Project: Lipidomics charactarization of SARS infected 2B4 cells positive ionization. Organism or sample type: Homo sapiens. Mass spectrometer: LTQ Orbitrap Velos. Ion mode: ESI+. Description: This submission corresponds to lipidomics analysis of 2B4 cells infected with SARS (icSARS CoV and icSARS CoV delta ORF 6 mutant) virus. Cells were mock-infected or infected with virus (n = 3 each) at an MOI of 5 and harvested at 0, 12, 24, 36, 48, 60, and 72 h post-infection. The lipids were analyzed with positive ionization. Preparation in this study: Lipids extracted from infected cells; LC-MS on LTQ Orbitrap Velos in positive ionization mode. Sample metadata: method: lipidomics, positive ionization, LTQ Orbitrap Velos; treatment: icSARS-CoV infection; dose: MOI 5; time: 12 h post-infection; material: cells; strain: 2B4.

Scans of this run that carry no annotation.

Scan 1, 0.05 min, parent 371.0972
Big peaks (>50%)	285.0075
Mid-size peaks (15-50%)	91.0567	355.0669
Small peaks (<15%)	149.0440	266.9973	267.9847	268.9759	281.0500	299.0579

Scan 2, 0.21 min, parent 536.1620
Big peaks (>50%)	281.0493	299.0597
Mid-size peaks (15-50%)	149.0438	344.9738	415.0334
Small peaks (<15%)	167.0543	184.0718	221.0827	223.0620	225.0419	239.0933	326.9629	341.0156	359.0261

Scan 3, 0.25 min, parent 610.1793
Big peaks (>50%)	355.0671
Mid-size peaks (15-50%)	149.0438	221.0827	285.0076	299.0596
Small peaks (<15%)	91.0569	167.0544	239.0932	266.9965	281.0491	344.9744	400.9815	415.0335	418.9929

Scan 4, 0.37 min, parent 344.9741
Big peaks (>50%)	327.1147
Small peaks (<15%)	212.9158	233.0898	241.2591	285.1587	288.2067	299.0789	301.1328	309.2951	313.2331	316.9475	326.1817	328.1047	328.9713

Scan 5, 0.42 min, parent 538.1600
Big peaks (>50%)	521.1308
Mid-size peaks (15-50%)	505.0847	519.2702	520.2120	529.4882
Small peaks (<15%)	281.0078	282.0080	283.0192	493.2647	494.2027	502.2518	503.2010	522.0506	528.4519

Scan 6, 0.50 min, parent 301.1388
Big peaks (>50%)	283.1177
Mid-size peaks (15-50%)	284.0906
Small peaks (<15%)	185.0656	187.0808	209.0640	227.1611	239.1237	241.1089	243.1159	255.0964	257.0289	265.0651	273.1250	282.1734

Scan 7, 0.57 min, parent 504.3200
Big peaks (>50%)	486.3065	487.2277	492.4754	495.4193
Mid-size peaks (15-50%)	460.2360	469.2395	493.1004	498.0916
Small peaks (<15%)	415.2234	459.3327	461.1584	468.3227	481.9444	496.3138

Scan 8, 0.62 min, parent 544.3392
Big peaks (>50%)	526.3109	527.2604	535.5961
Mid-size peaks (15-50%)	369.2163	509.3026
Small peaks (<15%)	355.3279	500.2058	508.2617	513.5829	528.2074	531.2790	532.3098	534.6007	536.3918

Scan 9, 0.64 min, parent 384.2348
Big peaks (>50%)	366.2110	367.1628
Small peaks (<15%)	313.1506	321.2274	324.1577	340.2157	341.1824	348.3362	349.2211	356.2374	357.1264	365.2752	375.0351	376.0762

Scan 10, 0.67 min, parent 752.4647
Big peaks (>50%)	734.3849
Mid-size peaks (15-50%)	392.3466	717.2314	735.3377
Small peaks (<15%)	483.6939	567.6312	654.5312	692.7360	695.2007	708.2316	712.2552	716.4009	722.0393	743.3275

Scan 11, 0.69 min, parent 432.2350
Big peaks (>50%)	98.9836
Mid-size peaks (15-50%)	210.9491	414.0780
Small peaks (<15%)	133.0848	149.9711	208.9512	209.9558	312.2978	361.0226	362.0219	393.1987	432.2318

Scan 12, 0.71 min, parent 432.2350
Big peaks (>50%)	320.8849	322.8578	414.1246	415.1719
Mid-size peaks (15-50%)	343.9615
Small peaks (<15%)	319.0014	319.8827	321.9703	342.9882	386.3117	388.1311	396.1866	413.3873	423.4147

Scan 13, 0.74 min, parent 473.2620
Big peaks (>50%)	455.1877
Mid-size peaks (15-50%)	413.0858	429.2032	430.9925	456.1509	464.4921
Small peaks (<15%)	383.1902	411.1748	415.1945	416.2140	417.2745	437.1974	438.2218	443.1670

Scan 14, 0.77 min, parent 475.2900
Big peaks (>50%)	419.2135
Mid-size peaks (15-50%)	416.1878	457.2344
Small peaks (<15%)	363.2338	415.2185	431.1891	432.1762	458.1824	465.9510

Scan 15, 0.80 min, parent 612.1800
Big peaks (>50%)	355.0679	357.0652
Mid-size peaks (15-50%)	149.0435	221.0831	285.0074	287.0039	356.0679
Small peaks (<15%)	184.0730	223.0805	239.0915	299.0598	301.0564	346.9670	402.9758

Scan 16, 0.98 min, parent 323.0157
Big peaks (>50%)	323.0158
Small peaks (<15%)	98.9833	175.0011	251.0322	295.0215	304.0217	305.0252	305.1357

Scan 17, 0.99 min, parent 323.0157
Big peaks (>50%)	305.1497
Mid-size peaks (15-50%)	306.1585
Small peaks (<15%)	208.9938	215.0425	251.0805	263.2033	267.0362	277.1746	279.1557	287.1533	288.0022	291.2992	295.1833	304.2142

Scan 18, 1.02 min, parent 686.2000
Big peaks (>50%)	431.0664	668.5084	674.7281
Mid-size peaks (15-50%)	429.1767	430.1235	669.3389	674.1213
Small peaks (<15%)	309.2497	341.0306	355.0553	357.0910	588.6378	660.0725	677.2204

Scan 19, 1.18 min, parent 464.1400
Big peaks (>50%)	404.9390
Mid-size peaks (15-50%)	100.0896	121.9936	123.0541	154.1844	165.8022	171.1362	199.8550	224.7769	446.0025

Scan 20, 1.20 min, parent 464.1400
Big peaks (>50%)	446.1466	447.1372
Small peaks (<15%)	196.9938	357.4372	402.1189	404.0438	407.9667	420.1873	428.3156	429.2297	448.0591	454.8236	455.9124	458.1671

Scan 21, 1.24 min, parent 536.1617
Big peaks (>50%)	281.0494	299.0599
Mid-size peaks (15-50%)	149.0439	344.9740	415.0336
Small peaks (<15%)	167.0544	221.0829	223.0625	225.0411	239.0936	326.9645	341.0153	359.0265	520.9146

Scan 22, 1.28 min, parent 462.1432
Big peaks (>50%)	445.1229
Mid-size peaks (15-50%)	444.0269
Small peaks (<15%)	297.0584	345.1416	373.2373	386.2873	400.2794	416.2977	417.1931	418.3765	427.1904	439.7655	453.0046	453.8056

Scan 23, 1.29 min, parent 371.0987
Big peaks (>50%)	285.0076
Mid-size peaks (15-50%)	355.0669
Small peaks (<15%)	91.0570	111.0427	129.0538	133.0845	138.8663	140.0798	165.9786	250.0273	268.2625	268.9744	283.0581	301.7965

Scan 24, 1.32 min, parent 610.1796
Big peaks (>50%)	355.0670
Mid-size peaks (15-50%)	221.0827	285.0077	299.0595
Small peaks (<15%)	91.0569	149.0437	167.0545	239.0931	281.0494	344.9729	400.9817	415.0335	418.9936	425.3230

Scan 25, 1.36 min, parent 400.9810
Big peaks (>50%)	201.0669	329.1164	383.1982
Mid-size peaks (15-50%)	299.1934	300.1422	301.1602	311.2583	385.9534	392.0769
Small peaks (<15%)	255.1738	283.2455	365.3650	382.2467	392.8503

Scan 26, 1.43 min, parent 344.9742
Big peaks (>50%)	327.1275
Small peaks (<15%)	233.0876	283.2838	288.2834	299.1652	301.1021	309.1830	313.3191	315.0174	317.2113	326.3411	328.1050	329.0545	336.2519

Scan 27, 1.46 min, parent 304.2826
Big peaks (>50%)	286.1399	287.1042
Mid-size peaks (15-50%)	122.0949	256.2743	262.1787	263.1180
Small peaks (<15%)	219.1746	242.1929	245.0726	258.1954	259.2013	260.0717	268.2159	295.1157

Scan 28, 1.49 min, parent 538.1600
Big peaks (>50%)	149.0439	281.0493	283.0461	299.0596	301.0567	417.0315
Mid-size peaks (15-50%)	151.0405	167.0540	282.0500	300.0592	344.9749	346.9711	521.9136	522.9119

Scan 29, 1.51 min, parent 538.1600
Big peaks (>50%)	521.1398
Mid-size peaks (15-50%)	505.0984	520.2161
Small peaks (<15%)	281.0581	282.0776	283.0029	339.2605	433.3348	504.1933	519.5325	522.0309	529.0450	530.0026

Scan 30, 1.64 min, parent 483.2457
Big peaks (>50%)	415.1927	465.1108
Mid-size peaks (15-50%)	466.1569
Small peaks (<15%)	199.0705	227.2417	281.2578	422.1150	423.3039	437.3174	439.0685	447.0437	448.1467	461.2876	473.9015

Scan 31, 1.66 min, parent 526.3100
Big peaks (>50%)	508.2366
Mid-size peaks (15-50%)	341.2664	385.2606	509.2515
Small peaks (<15%)	421.3168	463.0932	481.4787	482.1789	490.2431	491.0717	496.1915	516.9904	517.7822	518.4655

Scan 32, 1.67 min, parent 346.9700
Big peaks (>50%)	108.0437
Mid-size peaks (15-50%)	329.0495
Small peaks (<15%)	109.0468	125.0538	149.9315	239.0817	241.9675	254.0439	269.9744	311.0402

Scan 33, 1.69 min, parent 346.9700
Big peaks (>50%)	328.9950
Small peaks (<15%)	108.0412	109.0206	239.0163	285.2227	287.1399	301.2213	303.2158	311.2332	318.8777	329.9868	330.9883	338.3177	339.3572

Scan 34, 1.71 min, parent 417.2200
Big peaks (>50%)	119.0269	120.0578	399.2018
Mid-size peaks (15-50%)	121.0715	297.2078	373.1820	381.2240	400.1783	401.0024	408.0396
Small peaks (<15%)	278.1100	279.1096	296.1931	408.7218

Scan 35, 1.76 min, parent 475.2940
Big peaks (>50%)	419.1997
Mid-size peaks (15-50%)	416.1885	457.2245
Small peaks (<15%)	363.1076	415.1246	419.9917	431.1242	458.2568	466.0473

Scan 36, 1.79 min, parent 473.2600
Big peaks (>50%)	455.1949	456.2023
Mid-size peaks (15-50%)	413.1898	417.2785	429.2669	431.0833	463.8457	464.7431
Small peaks (<15%)	375.2899	401.3107	411.1994	416.2559	437.3519	459.3210

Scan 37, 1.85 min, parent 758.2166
Big peaks (>50%)	184.0720
Mid-size peaks (15-50%)	149.0440	225.0400	281.0484	299.0598	341.0139	344.9738	355.0665	359.0265	415.0327
Small peaks (<15%)	167.0541	221.0826	285.0083	563.6195

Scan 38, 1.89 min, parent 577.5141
Big peaks (>50%)	559.2360	560.2042	561.2161	568.7452
Mid-size peaks (15-50%)	265.2927	503.3110	533.1642	535.2888	556.1271	565.8231	569.4574
Small peaks (<15%)	239.2606	479.2755	555.0307

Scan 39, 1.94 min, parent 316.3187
Big peaks (>50%)	298.1246	299.1236
Mid-size peaks (15-50%)	272.1614	281.1525	286.0109	306.8856	307.7855
Small peaks (<15%)	106.0667	188.1340	210.2478	254.2287	260.2048	273.1712	289.0640

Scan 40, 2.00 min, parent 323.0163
Big peaks (>50%)	323.0158
Small peaks (<15%)	98.9835	175.0014	251.0320	252.0345	276.8113	295.0216	296.0243	304.0219	305.0251	305.1678

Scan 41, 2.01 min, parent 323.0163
Big peaks (>50%)	305.1008
Mid-size peaks (15-50%)	306.1051
Small peaks (<15%)	155.0813	161.0801	209.0226	210.9572	263.1454	277.1920	278.1011	280.8808	287.2208	288.0170	295.1529	314.7429

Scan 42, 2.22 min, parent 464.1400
Big peaks (>50%)	404.9384
Mid-size peaks (15-50%)	225.7439	246.9867	294.8218	317.6928	412.8672	446.0036

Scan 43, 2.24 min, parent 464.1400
Big peaks (>50%)	446.1826	447.1272
Small peaks (<15%)	170.9913	197.0334	339.2544	362.9089	401.3273	404.1393	419.9965	422.1184	429.1138	436.0966	442.2578	453.0290

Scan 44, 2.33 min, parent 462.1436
Big peaks (>50%)	445.1112
Mid-size peaks (15-50%)	444.1892
Small peaks (<15%)	342.2544	401.9576	403.0753	416.1003	417.3019	418.3524	426.1671	427.0799	431.2716	438.9825	453.2600	462.1465

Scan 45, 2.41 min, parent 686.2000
Big peaks (>50%)	431.1038
Mid-size peaks (15-50%)	343.0519	357.1352	429.0718	430.1678	668.3859	669.3219
Small peaks (<15%)	341.0533	341.9824	355.0975	356.0812	674.4042	677.2034	680.3918

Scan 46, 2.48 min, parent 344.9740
Big peaks (>50%)	327.1112
Mid-size peaks (15-50%)	326.1739
Small peaks (<15%)	231.2862	233.0748	271.1709	287.1285	288.2643	301.1558	309.2933	313.3131	315.1522	328.0922	329.0217	335.9645

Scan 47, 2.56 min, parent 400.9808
Big peaks (>50%)	201.0432	329.1128	383.2242
Mid-size peaks (15-50%)	255.1260	299.1602	300.1088	311.2482	382.3852	384.2204	385.9069
Small peaks (<15%)	283.2302	341.0705	355.2217	365.1852

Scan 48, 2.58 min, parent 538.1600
Big peaks (>50%)	521.1164
Mid-size peaks (15-50%)	505.0864	520.1677
Small peaks (<15%)	281.0303	282.0778	282.9902	339.2380	433.3192	519.4037	521.9254	529.0933	538.1649

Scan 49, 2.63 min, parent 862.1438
Big peaks (>50%)	845.0527
Mid-size peaks (15-50%)	827.2343
Small peaks (<15%)	663.5474	677.6838	776.0323	809.2117	818.5479	826.5754	833.9516	840.3790	843.6481	846.0650	847.1345	853.0502

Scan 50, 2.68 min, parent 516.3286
Big peaks (>50%)	498.1558	499.1694
Mid-size peaks (15-50%)	472.1867	473.2290	481.1519	507.9616
Small peaks (<15%)	415.3105	454.0662	455.1560	456.1844	474.1834	480.2614	494.6980	506.9089

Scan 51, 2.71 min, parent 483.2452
Big peaks (>50%)	415.1963	465.0998
Mid-size peaks (15-50%)	439.0127	466.0622
Small peaks (<15%)	227.0250	267.2499	383.3051	421.1287	423.2750	437.9424	440.1491	441.3118	447.0186	474.2468

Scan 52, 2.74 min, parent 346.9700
Big peaks (>50%)	108.0437
Mid-size peaks (15-50%)	329.0500
Small peaks (<15%)	102.0917	118.9651	134.9497	165.9587	239.0787	254.0436	269.9789	271.9562	294.0667	311.0407	317.1115	323.2673

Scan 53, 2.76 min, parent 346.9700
Big peaks (>50%)	329.1030
Small peaks (<15%)	108.0385	151.1295	239.1188	267.3107	275.0658	287.0566	301.1360	303.1167	311.1500	319.1332	328.2491	330.1988	331.0429

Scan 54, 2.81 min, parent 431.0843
Big peaks (>50%)	413.0873
Mid-size peaks (15-50%)	318.9048	320.8898
Small peaks (<15%)	208.9107	341.0820	342.0701	343.0075	414.0516

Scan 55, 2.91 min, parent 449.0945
Big peaks (>50%)	431.3327	432.1183	433.1533
Mid-size peaks (15-50%)	393.1678	430.2800	440.4366
Small peaks (<15%)	295.2638	403.2838	404.1706	405.2263	414.4179	418.2022	421.3275	433.9280

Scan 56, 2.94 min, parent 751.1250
Big peaks (>50%)	716.0755	733.9703
Small peaks (<15%)	390.2822	566.5311	653.5133	680.4622	705.2381	707.5300	717.1017	726.5936	729.5483	732.7329	734.6898	742.9082

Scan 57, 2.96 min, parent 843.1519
Big peaks (>50%)	411.0580	412.0421
Mid-size peaks (15-50%)	808.1134

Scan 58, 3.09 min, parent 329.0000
Big peaks (>50%)	252.9376	311.1713
Mid-size peaks (15-50%)	251.0120
Small peaks (<15%)	174.9493	177.0146	201.1614	215.0294	229.0755	253.8624	273.2039	283.1472	293.1867	310.2289	312.0768

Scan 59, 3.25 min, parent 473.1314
Big peaks (>50%)	413.0737
Small peaks (<15%)	154.9309	195.9346	199.8094	224.9154	245.8691	261.2222	274.7727	300.7505	315.2122	326.1244	362.6768	429.7461

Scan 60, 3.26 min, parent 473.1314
Big peaks (>50%)	413.1240	431.0503	455.2056
Mid-size peaks (15-50%)	417.2777	429.1633	456.2566	464.2260
Small peaks (<15%)	375.2165	411.1579	416.2418	427.2439	443.1666	454.4908	464.8681

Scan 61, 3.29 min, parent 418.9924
Big peaks (>50%)	363.1522	401.1595	402.2113
Small peaks (<15%)	127.1230	265.2671	275.0783	293.2147	359.0163	375.2191	381.2274	383.0468	400.1874	403.0748	409.9700

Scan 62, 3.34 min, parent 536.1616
Big peaks (>50%)	281.0491	299.0595
Mid-size peaks (15-50%)	149.0437	344.9735	415.0332
Small peaks (<15%)	167.0542	221.0827	223.0620	225.0417	239.0930	326.9620	341.0148	359.0258	520.9137

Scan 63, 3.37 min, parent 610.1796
Big peaks (>50%)	221.0827	285.0078	355.0675
Mid-size peaks (15-50%)	149.0439	239.0932	281.0495	299.0593	400.9814
Small peaks (<15%)	91.0570	167.0540	266.9960	268.9779	344.9741	418.9914

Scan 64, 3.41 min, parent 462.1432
Big peaks (>50%)	445.1161
Mid-size peaks (15-50%)	444.1365
Small peaks (<15%)	418.2278	427.2465	453.0158	453.7253

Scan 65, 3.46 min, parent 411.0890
Big peaks (>50%)	369.0904	393.2003
Mid-size peaks (15-50%)	274.8994	365.3231	394.2158
Small peaks (<15%)	279.1112	351.0267	353.0195	355.1220	367.1503	375.2523	390.4189	401.9967	402.8815

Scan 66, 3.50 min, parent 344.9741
Big peaks (>50%)	327.1003
Mid-size peaks (15-50%)	329.0270
Small peaks (<15%)	217.0628	299.1730	315.0777	317.2018	326.1355	328.1841

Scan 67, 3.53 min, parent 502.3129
Big peaks (>50%)	485.3153
Mid-size peaks (15-50%)	361.2459	415.2537	484.2272
Small peaks (<15%)	296.2237	417.1519	459.3563	461.4253	466.1269	467.3215	471.9086	473.5250	493.4432	494.1544

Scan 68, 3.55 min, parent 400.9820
Big peaks (>50%)	201.0603	329.1898	383.2237
Mid-size peaks (15-50%)	255.2324	300.1219	311.1378	386.0056	392.6928
Small peaks (<15%)	128.9994	273.1882	299.1858	301.1694	365.3550	384.1698

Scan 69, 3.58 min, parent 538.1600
Big peaks (>50%)	521.1178
Mid-size peaks (15-50%)	505.0999
Small peaks (<15%)	280.9945	282.0658	283.0037	520.0890	522.1116

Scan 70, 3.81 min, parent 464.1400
Big peaks (>50%)	446.0379	447.0464
Small peaks (<15%)	320.2739	345.9183	378.7703	379.8115	402.1167	420.2361	422.1516	429.2445	441.6547	447.6551	454.8288	458.2414

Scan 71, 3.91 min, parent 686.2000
Big peaks (>50%)	431.0468
Mid-size peaks (15-50%)	357.0213	429.0347	430.0999	668.5773
Small peaks (<15%)	341.0578	343.0758	355.0558	356.0525	361.1728	491.3961	588.4169	626.3579	632.3174

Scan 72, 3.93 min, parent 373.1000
Big peaks (>50%)	357.0596
Mid-size peaks (15-50%)	355.1401
Small peaks (<15%)	89.1266	178.0914	179.0930	187.1054	227.1147	285.1964	313.0148	339.1868	343.0748	345.1984	354.3523	356.2397

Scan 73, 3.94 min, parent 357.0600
Big peaks (>50%)	287.0046	357.0636
Mid-size peaks (15-50%)	285.0080	286.0075
Small peaks (<15%)	91.0570	108.0433	116.8659	270.9741	339.1999	346.9353

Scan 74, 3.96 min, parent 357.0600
Big peaks (>50%)	339.1750
Mid-size peaks (15-50%)	227.1490	245.1828	267.1756	269.0708	338.4149	340.1729	347.9998	348.7616
Small peaks (<15%)	283.2592	287.0691	321.1155	322.1833	327.0896

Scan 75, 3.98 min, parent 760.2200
Big peaks (>50%)	183.9693	281.0730	505.1088
Mid-size peaks (15-50%)	282.0033	283.0103	429.1259	431.0845	503.0812	504.0867	575.4866	606.7060	623.9559	742.4347	743.4363

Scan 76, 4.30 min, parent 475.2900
Big peaks (>50%)	419.2104
Mid-size peaks (15-50%)	416.2352	457.2296	458.2097
Small peaks (<15%)	339.8681	363.2272	415.1537	420.2350	429.2361	431.1306	445.1846	460.2543	466.1607	466.9266

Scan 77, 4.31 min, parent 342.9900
Big peaks (>50%)	240.2306	313.0020	325.2169	325.9855	326.9557	326.9875
Mid-size peaks (15-50%)	91.0567	151.0716	325.0393	325.0959
Small peaks (<15%)	119.9107	136.0609	225.0530	226.9922

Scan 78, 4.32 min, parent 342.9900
Big peaks (>50%)	325.1401	326.9507
Mid-size peaks (15-50%)	240.2191	243.0431	313.1367	324.2659	326.1652
Small peaks (<15%)	239.1909	255.2714	281.1360	283.1954	286.2465	299.1500	307.1890

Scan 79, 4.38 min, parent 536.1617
Big peaks (>50%)	281.0493	299.0598
Mid-size peaks (15-50%)	149.0439	344.9738	359.0262	415.0336
Small peaks (<15%)	167.0543	221.0828	223.0621	225.0416	239.0932	326.9634	341.0155	520.9149

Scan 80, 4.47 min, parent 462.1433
Big peaks (>50%)	445.1240
Mid-size peaks (15-50%)	444.1426
Small peaks (<15%)	295.1414	402.2938	403.0483	430.7594	432.2080	453.3556	457.7949

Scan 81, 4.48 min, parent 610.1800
Big peaks (>50%)	355.0673
Mid-size peaks (15-50%)	221.0828	285.0077	299.0597
Small peaks (<15%)	91.0568	149.0438	167.0542	225.0404	239.0932	281.0491	344.9738	400.9818	415.0336	418.9926

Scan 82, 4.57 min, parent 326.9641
Big peaks (>50%)	133.0228	177.0552	221.0580	250.9312	309.1311
Mid-size peaks (15-50%)	89.0413	239.1093	283.1173	310.1162
Small peaks (<15%)	175.0156	265.1350	291.2110	308.2530	318.3048

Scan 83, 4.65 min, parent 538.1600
Big peaks (>50%)	521.1240
Mid-size peaks (15-50%)	505.1056
Small peaks (<15%)	281.0231	282.0696	283.0270	519.5366	520.2703	521.7643

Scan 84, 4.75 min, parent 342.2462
Big peaks (>50%)	325.1742
Mid-size peaks (15-50%)	324.1507	326.9469
Small peaks (<15%)	239.0921	263.0713	295.1597	296.1201	306.1459	307.1263	313.1646	323.3778	325.9926

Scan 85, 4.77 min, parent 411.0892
Big peaks (>50%)	393.2502
Mid-size peaks (15-50%)	369.1474	394.1393	402.3516
Small peaks (<15%)	274.9692	277.1297	354.0645	365.2308	366.1724	367.2881	375.1419	383.2193	392.3136	400.6931

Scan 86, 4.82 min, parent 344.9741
Big peaks (>50%)	328.0528
Mid-size peaks (15-50%)	329.1183
Small peaks (<15%)	108.0138	301.9697	311.2349	327.2169	329.9869	338.3405

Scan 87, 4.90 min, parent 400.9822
Big peaks (>50%)	201.1093	329.0968	383.1882
Mid-size peaks (15-50%)	300.1479	371.1391	384.1785	385.9510	400.9774
Small peaks (<15%)	255.2444	301.1985	311.2796	341.1964	365.1269	382.3520

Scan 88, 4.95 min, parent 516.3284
Big peaks (>50%)	498.2792	499.1907
Mid-size peaks (15-50%)	379.8578	472.3312	481.1986	486.5031	506.8753	507.8360
Small peaks (<15%)	427.3900	459.4594	462.9226	487.1659	494.9051	497.3468

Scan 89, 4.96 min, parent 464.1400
Big peaks (>50%)	322.8237	404.9377
Mid-size peaks (15-50%)	164.9191	180.8933	306.8517	446.0013
Small peaks (<15%)	150.8291	202.0248	251.3052	297.2527	375.6960	394.0041	433.1651	437.9887

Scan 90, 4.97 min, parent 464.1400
Big peaks (>50%)	446.1504	447.1122
Mid-size peaks (15-50%)	429.2052
Small peaks (<15%)	328.0020	358.3283	359.2418	404.1603	408.3918	418.1642	420.2323	448.1854	452.4061	453.0351	458.9243

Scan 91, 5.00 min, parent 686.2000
Big peaks (>50%)	431.0593
Mid-size peaks (15-50%)	357.1259	429.0898	430.0718	668.3290
Small peaks (<15%)	341.0440	342.0362	343.0251	355.0235	356.0751	447.1594	600.7098	669.1797	674.7176
